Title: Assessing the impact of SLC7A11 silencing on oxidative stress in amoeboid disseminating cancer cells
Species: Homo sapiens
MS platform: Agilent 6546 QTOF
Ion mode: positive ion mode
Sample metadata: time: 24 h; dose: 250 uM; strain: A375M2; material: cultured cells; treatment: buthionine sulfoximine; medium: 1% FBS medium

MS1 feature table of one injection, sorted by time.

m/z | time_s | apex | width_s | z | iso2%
931.664 | 761 | 6.0e3 | 5 | - | -
1277.402 | 761 | 6.0e3 | 11 | - | -
1149.697 | 761 | 5.8e3 | 8 | - | -
1282.664 | 761 | 5.5e3 | 9 | - | -
1155.923 | 761 | 5.2e3 | 4 | - | -
1039.829 | 761 | 4.9e3 | 13 | - | -
1135.929 | 762 | 2.1e4 | 13 | - | -
1135.816 | 762 | 1.6e4 | 16 | 3 | -
1022.437 | 762 | 1.3e4 | 15 | - | -
1135.709 | 762 | 1.2e4 | 16 | 3 | -
929.676 | 762 | 1.1e4 | 16 | - | -
929.580 | 762 | 1.1e4 | 11 | - | -
1138.375 | 762 | 1.0e4 | 15 | - | -
1024.626 | 762 | 8.9e3 | 21 | - | -
929.770 | 762 | 8.6e3 | 17 | - | -
1024.737 | 762 | 8.4e3 | 16 | - | -
1138.475 | 762 | 8.0e3 | 10 | - | -
1280.543 | 762 | 8.0e3 | 19 | - | -
1034.940 | 762 | 7.5e3 | 21 | - | -
929.856 | 762 | 7.2e3 | 17 | - | -
1022.932 | 762 | 7.1e3 | 7 | - | -
1035.138 | 762 | 6.7e3 | 21 | - | -
1042.531 | 762 | 6.6e3 | 4 | - | -
1460.055 | 762 | 6.5e3 | 25 | - | -
1155.361 | 762 | 6.5e3 | 6 | - | -
1299.658 | 762 | 6.2e3 | 25 | 2 | -
1299.409 | 762 | 5.9e3 | 12 | 2 | -
1460.490 | 762 | 5.7e3 | 10 | - | -
1277.415 | 762 | 5.7e3 | 12 | - | -
1138.826 | 762 | 5.5e3 | 5 | - | -
1293.922 | 762 | 5.4e3 | 29 | - | -
654.765 | 762 | 5.1e3 | 115 | - | -
569.310 | 762 | 4.8e3 | 7 | - | -
1140.581 | 762 | 4.8e3 | 12 | - | -
1282.412 | 762 | 4.7e3 | 9 | 1 | -
1300.288 | 762 | 4.5e3 | 15 | - | -
1141.033 | 762 | 4.3e3 | 5 | - | -
1022.638 | 763 | 1.4e4 | 14 | - | -
1022.839 | 763 | 1.3e4 | 13 | - | -
1022.653 | 763 | 1.0e4 | 12 | - | -
1022.550 | 763 | 1.0e4 | 9 | - | -
1293.540 | 763 | 8.6e3 | 8 | - | -
1460.471 | 763 | 8.4e3 | 11 | - | -
1460.193 | 763 | 7.9e3 | 13 | - | -
1138.587 | 763 | 7.8e3 | 28 | - | -
1460.618 | 763 | 6.4e3 | 25 | - | -
1280.528 | 763 | 6.3e3 | 11 | 2 | -
1136.601 | 763 | 6.1e3 | 8 | - | -
1302.531 | 763 | 6.1e3 | 16 | - | -
1299.530 | 763 | 5.4e3 | 9 | 2 | -
1024.434 | 763 | 4.9e3 | 7 | 2 | -
1485.605 | 763 | 4.8e3 | 6 | - | -
931.587 | 763 | 4.5e3 | 10 | - | -
1277.541 | 764 | 1.3e4 | 13 | 2 | -
1278.295 | 764 | 1.2e4 | 11 | - | -
929.759 | 764 | 1.1e4 | 12 | - | -
1136.370 | 764 | 1.1e4 | 13 | - | -
929.487 | 764 | 8.2e3 | 14 | - | -
1138.367 | 764 | 8.0e3 | 12 | - | -
931.574 | 764 | 7.8e3 | 8 | - | -
1040.033 | 764 | 7.0e3 | 20 | - | -
1460.182 | 764 | 6.9e3 | 15 | - | -
1155.712 | 764 | 6.6e3 | 8 | - | -
1155.485 | 764 | 6.3e3 | 13 | - | -
1460.766 | 764 | 5.7e3 | 21 | - | -
1040.234 | 764 | 5.5e3 | 14 | - | -
1026.833 | 764 | 5.5e3 | 9 | - | -
931.487 | 764 | 5.5e3 | 10 | - | -
1138.150 | 764 | 5.4e3 | 8 | 3 | -
1035.343 | 764 | 5.1e3 | 17 | - | -
1155.261 | 764 | 5.1e3 | 5 | 3 | -
1138.924 | 764 | 4.7e3 | 11 | - | -
1043.829 | 764 | 4.5e3 | 8 | - | -
1293.797 | 765 | 7.8e3 | 21 | - | -
1293.553 | 765 | 7.5e3 | 27 | - | -
1024.530 | 765 | 6.4e3 | 27 | - | -
1293.662 | 765 | 6.2e3 | 13 | - | -
1152.263 | 765 | 6.1e3 | 16 | - | -
1136.587 | 765 | 6.1e3 | 14 | - | -
1149.721 | 765 | 6.0e3 | 6 | 3 | -
1157.930 | 765 | 5.8e3 | 8 | - | -
1155.808 | 765 | 5.0e3 | 11 | - | -
1280.794 | 765 | 5.0e3 | 19 | - | -
553.384 | 765 | 4.9e3 | 23 | - | -
1169.584 | 765 | 4.7e3 | 10 | - | -
1035.152 | 765 | 4.5e3 | 11 | - | -
1149.816 | 766 | 8.3e3 | 15 | - | -
1136.056 | 766 | 8.1e3 | 19 | - | -
1140.916 | 766 | 6.3e3 | 8 | - | -
1150.263 | 766 | 5.5e3 | 11 | - | -
1160.365 | 766 | 5.3e3 | 9 | - | -
929.945 | 766 | 5.3e3 | 9 | - | -
1136.703 | 766 | 4.7e3 | 6 | - | -
1277.681 | 767 | 9.3e3 | 9 | - | -
1150.156 | 767 | 7.8e3 | 28 | - | -
475.248 | 767 | 7.6e3 | 4 | - | -
657.228 | 767 | 6.3e3 | 34 | - | -
929.399 | 767 | 6.3e3 | 8 | - | -
1302.783 | 767 | 5.0e3 | 12 | - | -
1485.482 | 767 | 4.5e3 | 11 | - | -
1025.132 | 767 | 4.3e3 | 8 | - | -
1293.418 | 768 | 6.6e3 | 12 | - | -
1277.550 | 768 | 6.2e3 | 31 | 2 | -
1160.249 | 768 | 5.0e3 | 9 | - | -
1152.367 | 768 | 4.8e3 | 14 | - | -
1037.443 | 768 | 4.5e3 | 7 | - | -
1154.812 | 768 | 4.1e3 | 8 | - | -
1293.678 | 769 | 7.4e3 | 25 | - | -
1035.240 | 769 | 7.0e3 | 20 | - | -
1293.438 | 769 | 6.7e3 | 21 | - | -
1022.340 | 769 | 6.3e3 | 18 | - | -
1034.842 | 769 | 6.3e3 | 24 | - | -
1022.240 | 769 | 6.1e3 | 8 | - | -
1280.554 | 769 | 5.9e3 | 11 | - | -
588.826 | 769 | 5.3e3 | 14 | - | -
1199.574 | 769 | 4.2e3 | 9 | - | -
443.186 | 770 | 9.4e3 | 5 | - | -
1277.798 | 770 | 8.9e3 | 15 | 2 | -
1136.021 | 770 | 8.0e3 | 10 | - | -
1293.424 | 770 | 7.1e3 | 16 | - | -
1460.480 | 770 | 6.4e3 | 9 | - | -
1138.719 | 770 | 5.5e3 | 9 | - | -
1169.486 | 770 | 5.3e3 | 13 | - | -
1149.725 | 770 | 4.4e3 | 7 | - | -
1296.172 | 770 | 4.3e3 | 9 | - | -
1149.930 | 771 | 8.4e3 | 25 | - | -
1035.039 | 771 | 7.6e3 | 18 | - | -
1459.905 | 771 | 5.9e3 | 11 | - | -
113.022 | 771 | 4.3e3 | 9 | - | -
1149.708 | 772 | 7.9e3 | 20 | - | -
1149.941 | 772 | 7.3e3 | 36 | - | -
1278.177 | 772 | 6.0e3 | 28 | - | -
1150.276 | 772 | 5.6e3 | 17 | - | -
1293.282 | 772 | 5.2e3 | 13 | 2 | -
1140.487 | 772 | 5.0e3 | 10 | - | -
1478.331 | 772 | 4.7e3 | 17 | - | -
1034.953 | 773 | 6.4e3 | 4 | - | -
1278.425 | 773 | 5.7e3 | 20 | - | -
1152.492 | 773 | 4.7e3 | 8 | - | -
1135.726 | 773 | 4.5e3 | 10 | - | -
1293.810 | 774 | 5.9e3 | 26 | - | -
922.002 | 774 | 4.3e3 | 63 | - | -
1022.440 | 775 | 9.8e3 | 9 | - | -
1150.050 | 775 | 7.1e3 | 19 | - | -
1022.746 | 775 | 5.5e3 | 12 | - | -
1022.829 | 775 | 4.8e3 | 10 | - | -
1136.386 | 775 | 4.5e3 | 15 | - | -
200.928 | 775 | 4.5e3 | 15 | - | -
328.161 | 776 | 7.7e3 | 4 | - | -
1149.833 | 776 | 6.7e3 | 14 | - | -
1138.478 | 776 | 5.0e3 | 7 | - | -
1460.342 | 776 | 4.3e3 | 30 | - | -
475.324 | 777 | 5.0e3 | 6 | - | -
385.144 | 778 | 2.2e4 | 5 | - | -
214.926 | 778 | 8.8e3 | 9 | - | -
1149.816 | 778 | 6.5e3 | 14 | - | -
1138.148 | 778 | 4.9e3 | 10 | - | -
283.112 | 778 | 4.6e3 | 8 | - | -
1035.149 | 779 | 5.0e3 | 6 | - | -
1337.662 | 779 | 4.8e3 | 7 | - | -
1222.482 | 780 | 5.4e3 | 7 | - | -
626.765 | 780 | 4.3e3 | 23 | - | -
676.746 | 780 | 4.2e3 | 10 | - | -
450.807 | 781 | 6.6e3 | 52 | - | -
305.154 | 781 | 5.1e3 | 31 | - | -
1135.936 | 781 | 5.0e3 | 40 | - | -
1460.478 | 781 | 4.5e3 | 6 | - | -
396.882 | 781 | 4.2e3 | 6 | - | -
1035.048 | 782 | 4.5e3 | 10 | - | -
1136.475 | 782 | 4.2e3 | 7 | - | -
566.839 | 782 | 4.1e3 | 37 | - | -
581.169 | 783 | 7.6e3 | 7 | - | -
126.127 | 783 | 6.2e3 | 107 | - | -
1135.707 | 783 | 4.8e3 | 6 | - | -
929.491 | 783 | 4.5e3 | 6 | - | -
1155.479 | 784 | 4.8e3 | 6 | - | -
1034.947 | 784 | 4.8e3 | 13 | - | -
1149.717 | 787 | 5.6e3 | 10 | - | -
1149.824 | 787 | 5.5e3 | 16 | - | -
1150.162 | 787 | 4.5e3 | 12 | - | -
478.804 | 788 | 4.6e3 | 20 | - | -
1277.673 | 789 | 5.7e3 | 18 | - | -
1135.713 | 789 | 4.1e3 | 8 | 3 | -
403.226 | 790 | 6.0e3 | 13 | - | -
648.748 | 790 | 4.3e3 | 46 | - | -
398.871 | 790 | 4.1e3 | 60 | - | -
158.968 | 791 | 4.5e3 | 86 | - | -
196.915 | 793 | 6.3e3 | 19 | - | -
282.891 | 793 | 6.2e3 | 173 | - | -
1282.912 | 793 | 4.1e3 | 7 | - | -
346.256 | 797 | 7.7e3 | 4 | - | -
313.195 | 797 | 6.6e3 | 4 | - | -
389.248 | 799 | 2.2e4 | 13 | 1 | -
413.174 | 800 | 8.5e3 | 11 | - | -
126.935 | 800 | 5.5e3 | 83 | - | -
353.349 | 800 | 5.4e3 | 29 | - | -
1293.558 | 801 | 4.4e3 | 19 | - | -
1277.797 | 801 | 4.2e3 | 12 | - | -
374.902 | 802 | 6.7e3 | 129 | - | -
320.850 | 803 | 5.9e3 | 155 | - | -
